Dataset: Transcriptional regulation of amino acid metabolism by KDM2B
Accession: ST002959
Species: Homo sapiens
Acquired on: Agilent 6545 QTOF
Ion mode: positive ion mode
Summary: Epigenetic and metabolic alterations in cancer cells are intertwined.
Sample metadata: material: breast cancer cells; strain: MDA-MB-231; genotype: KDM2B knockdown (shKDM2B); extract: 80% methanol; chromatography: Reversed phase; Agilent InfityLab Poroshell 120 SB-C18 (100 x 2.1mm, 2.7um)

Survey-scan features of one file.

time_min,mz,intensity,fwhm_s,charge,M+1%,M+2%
17.86,167.1539,1.5e5,10,-,-,-
17.87,301.3205,3.1e5,4,-,-,-
17.87,314.2760,2.8e5,5,-,-,-
17.87,269.2466,2.7e5,16,-,-,-
17.87,481.4731,1.9e5,9,-,-,-
17.87,744.7068,1.9e5,40,-,-,-
17.87,563.5059,1.9e5,40,-,-,-
17.87,786.5985,1.7e5,49,-,-,-
17.88,760.5832,1.4e6,55,-,-,-
17.88,528.4680,6.3e5,51,-,-,-
17.88,279.2057,5.5e5,60,-,-,-
17.88,468.4573,5.3e5,33,-,-,-
17.88,445.4253,5.1e5,75,-,-,-
17.88,425.3802,4.9e5,62,-,-,-
17.88,600.4125,4.0e5,56,-,-,-
17.88,508.4205,3.7e5,66,-,-,-
17.88,361.3122,3.4e5,82,-,-,-
17.88,549.4900,3.1e5,60,-,-,-
17.88,587.3997,1.7e5,41,-,-,-
17.88,125.0959,1.5e5,68,-,-,-
17.89,299.2575,1.2e6,5,-,-,-
17.89,129.9795,4.0e5,26,-,-,-
17.91,316.2832,8.5e5,5,1,21,-
17.92,354.3357,5.5e5,6,1,39,-
17.92,227.2109,2.0e5,94,-,-,-
17.92,312.3248,1.8e5,28,-,-,-
17.94,525.4877,6.8e5,52,-,-,-
17.94,599.5237,3.9e5,49,-,-,-
17.94,297.1538,2.0e5,31,-,-,-
17.95,116.1433,9.9e5,163,-,-,-
17.95,353.3401,4.2e5,4,-,-,-
17.95,258.2784,3.8e5,78,-,-,-
17.95,370.3668,3.5e5,5,-,-,-
17.95,441.2969,3.2e5,12,-,-,-
17.95,237.0783,2.1e5,68,-,-,-
17.95,229.0550,1.9e5,40,-,-,-
17.96,520.4355,2.2e5,19,1,47,-
17.96,455.3117,1.8e5,32,-,-,-
17.98,216.1590,7.3e5,5,-,-,-
17.98,403.3512,3.4e5,6,1,40,-
17.98,215.1635,3.0e5,6,-,-,-
17.99,527.4666,1.4e6,54,-,-,-
17.99,545.4772,1.3e6,54,-,-,-
17.99,571.5291,1.2e6,31,1,45,11
17.99,588.5565,1.2e6,61,1,44,-
17.99,478.3888,1.2e6,42,-,-,-
17.99,429.4391,1.1e6,74,-,-,-
17.99,470.4747,1.0e6,44,1,35,-
17.99,706.6015,9.2e5,47,1,53,-
17.99,492.4042,8.3e5,23,-,-,-
17.99,454.4425,8.0e5,61,-,-,-
17.99,550.4832,7.3e5,70,-,-,-
17.99,902.8172,6.9e5,47,1,71,-
17.99,548.4872,6.5e5,63,-,-,-
17.99,349.2575,6.4e5,38,1,22,-
17.99,587.5480,6.2e5,45,-,-,-
17.99,315.3066,5.4e5,72,-,-,-
17.99,606.4757,5.3e5,63,-,-,-
17.99,506.4204,4.8e5,49,1,34,-
17.99,810.7908,4.5e5,41,1,82,29
17.99,668.5326,4.1e5,56,-,-,-
17.99,522.4364,4.0e5,31,-,-,-
17.99,709.5986,4.0e5,37,-,-,-
17.99,568.4991,3.6e5,45,-,-,-
17.99,467.4630,3.0e5,56,-,-,-
17.99,547.4717,2.8e5,51,-,-,-
17.99,929.8384,2.6e5,40,1,61,-
17.99,458.4380,2.4e5,29,-,-,-
17.99,450.3561,2.4e5,66,-,-,-
17.99,498.4690,2.2e5,42,1,37,-
17.99,406.3031,2.2e5,25,-,-,-
17.99,914.8191,2.1e5,37,-,-,-
17.99,601.4148,1.8e5,58,-,-,-
17.99,602.5351,1.8e5,54,-,-,-
17.99,600.5256,1.7e5,46,-,-,-
17.99,864.7535,1.6e5,35,-,-,-
17.99,341.3044,1.5e5,25,-,-,-
17.99,333.2433,1.4e5,18,-,-,-
18.00,409.3846,9.8e5,82,-,-,-
18.00,730.4522,5.6e5,4,1,37,-
18.00,536.1645,4.7e5,8,1,48,35
18.00,86.0968,4.4e5,165,-,-,-
18.00,89.1158,4.4e5,195,-,-,-
18.00,163.1114,2.3e5,5,-,-,-
18.00,482.3685,1.9e5,28,-,-,-
18.00,529.4645,1.8e5,47,-,-,-
18.00,484.4537,1.7e5,52,-,-,-
18.01,400.3778,2.6e5,9,-,-,-
18.01,397.3669,1.8e5,11,-,-,-
18.02,386.3040,8.2e5,4,-,-,-
18.02,708.5953,7.0e5,38,-,-,-
18.02,383.3505,4.5e5,6,-,-,-
18.02,435.3368,4.0e5,28,-,-,-
18.02,677.5377,3.9e5,44,-,-,-
18.02,413.4080,2.7e5,59,-,-,-
18.02,980.7966,2.6e5,33,-,-,-
18.02,437.2235,1.9e5,9,-,-,-
18.02,915.8198,1.5e5,37,1,81,-
18.02,351.2883,1.5e5,4,-,-,-
18.03,364.2765,1.1e6,54,-,-,-
18.03,667.5344,9.6e5,62,-,-,-
18.03,437.4347,4.7e5,60,-,-,-
18.03,526.4894,3.2e5,26,-,-,-
18.03,208.0106,2.8e5,202,-,-,-
18.03,372.3732,2.8e5,61,-,-,-
18.03,504.4426,2.7e5,37,-,-,-
18.03,431.2080,2.3e5,5,-,-,-
18.03,388.3678,1.7e5,31,-,-,-
18.03,685.5790,1.6e5,28,-,-,-
18.03,311.1700,1.5e5,37,-,-,-
18.04,239.2363,5.7e5,5,1,17,-
18.04,324.3250,4.6e5,6,-,-,-
18.04,326.3411,1.7e5,6,-,-,-
18.04,373.3100,1.5e5,3,-,-,-
18.06,374.3055,5.4e5,4,-,-,-
18.06,477.4154,4.9e5,42,-,-,-
18.06,631.4960,3.3e5,52,1,51,-
18.06,117.1022,1.8e5,5,-,-,-
18.06,243.1945,1.6e5,60,-,-,-
18.06,427.1163,1.5e5,57,-,-,-
18.07,586.5468,1.4e6,56,-,-,-
18.07,436.4315,1.4e6,59,-,-,-
18.07,672.5639,1.0e6,45,1,36,-
18.07,509.3732,7.3e5,6,1,35,-
18.07,401.3807,5.5e5,50,1,26,-
18.07,511.4708,4.8e5,58,1,40,-
18.07,561.4956,4.5e5,53,-,-,-
18.07,862.7530,4.3e5,53,-,-,-
18.07,562.5039,4.2e5,61,-,-,-
18.07,551.4860,3.1e5,54,-,-,-
18.07,904.8214,2.3e5,33,-,-,-
18.07,689.5734,1.9e5,42,-,-,-
18.07,710.5961,1.8e5,38,-,-,-
18.07,752.5024,1.4e5,42,-,-,-
18.08,928.8343,3.5e5,40,-,-,-
18.08,414.4296,2.8e5,4,-,-,-
18.08,270.2783,2.7e5,5,-,-,-
18.08,169.0854,2.2e5,361,-,-,-
18.08,399.4018,2.0e5,10,-,-,-
18.08,523.4378,1.4e5,12,-,-,-
18.09,546.4786,4.7e5,57,-,-,-
18.09,705.5855,2.2e5,45,-,-,-
18.09,483.4159,1.5e5,8,-,-,-
18.10,408.3672,6.5e5,13,-,-,-
18.10,205.1614,3.6e5,60,-,-,-
18.10,410.3886,3.0e5,79,-,-,-
18.10,231.2132,2.5e5,44,-,-,-
18.10,687.5579,2.3e5,49,-,-,-
18.10,678.5390,2.2e5,40,-,-,-
18.10,645.5111,2.2e5,31,-,-,-
18.10,556.5295,2.1e5,7,1,47,-
18.10,438.4117,1.8e5,25,-,-,-
18.10,220.1818,1.7e5,54,-,-,-
18.10,144.1380,1.6e5,81,-,-,-
18.11,476.4125,1.4e6,52,-,-,-
18.11,452.3936,1.2e6,13,1,27,-
18.11,567.4973,6.8e5,20,-,-,-
18.11,479.3923,4.5e5,42,1,25,-
18.11,638.5349,4.2e5,54,-,-,-
18.11,628.1947,3.1e5,5,1,53,41
18.11,269.2467,2.6e5,6,-,-,-
18.11,461.3611,2.4e5,37,1,36,-
18.11,751.5006,2.1e5,42,-,-,-
18.11,286.2731,1.9e5,5,-,-,-
18.11,531.4614,1.5e5,50,-,-,-
18.13,385.3481,4.7e5,64,-,-,-
18.13,383.3984,3.3e5,28,-,-,-
18.13,136.1117,2.7e5,26,-,-,-
18.13,163.1325,1.5e5,7,-,-,-
18.13,630.5652,1.5e5,47,-,-,-
18.13,674.5630,1.5e5,29,-,-,-
18.14,584.4717,1.4e6,6,-,-,-
18.14,405.2988,6.5e5,28,-,-,-
18.14,523.4203,2.4e5,10,-,-,-
18.14,758.5676,1.8e5,40,-,-,-
18.15,628.4971,7.0e5,8,1,31,-
18.15,173.0283,2.1e5,18,-,-,-
18.17,123.0470,6.6e5,81,-,-,-
18.17,354.3358,5.9e5,5,1,28,-
18.17,134.0351,2.5e5,102,-,-,-
18.17,350.2610,1.4e5,14,-,-,-
18.18,734.6323,2.2e5,42,-,-,-
18.18,637.4671,2.1e5,6,2,65,-
18.18,716.5518,2.0e5,12,-,-,-
18.18,571.9311,1.6e5,8,-,-,-
18.18,449.3775,1.4e5,68,-,-,-
18.19,593.4411,2.0e5,8,2,70,-
18.19,615.4552,1.8e5,7,2,74,-
18.19,333.2436,1.6e5,17,-,-,-
18.22,483.3468,3.2e5,5,1,25,-
18.22,680.5474,2.9e5,24,-,-,-
18.22,318.2997,2.0e5,7,-,-,-
18.22,549.9177,2.0e5,3,-,-,-
18.22,180.0505,1.5e5,48,-,-,-
18.23,371.3695,9.8e5,52,-,-,-
18.23,607.4772,2.9e5,48,1,23,-
18.23,639.5381,2.1e5,46,1,41,-
18.23,189.1300,1.8e5,34,-,-,-
18.23,117.0910,1.8e5,8,-,-,-
18.23,659.5268,1.7e5,9,-,-,-
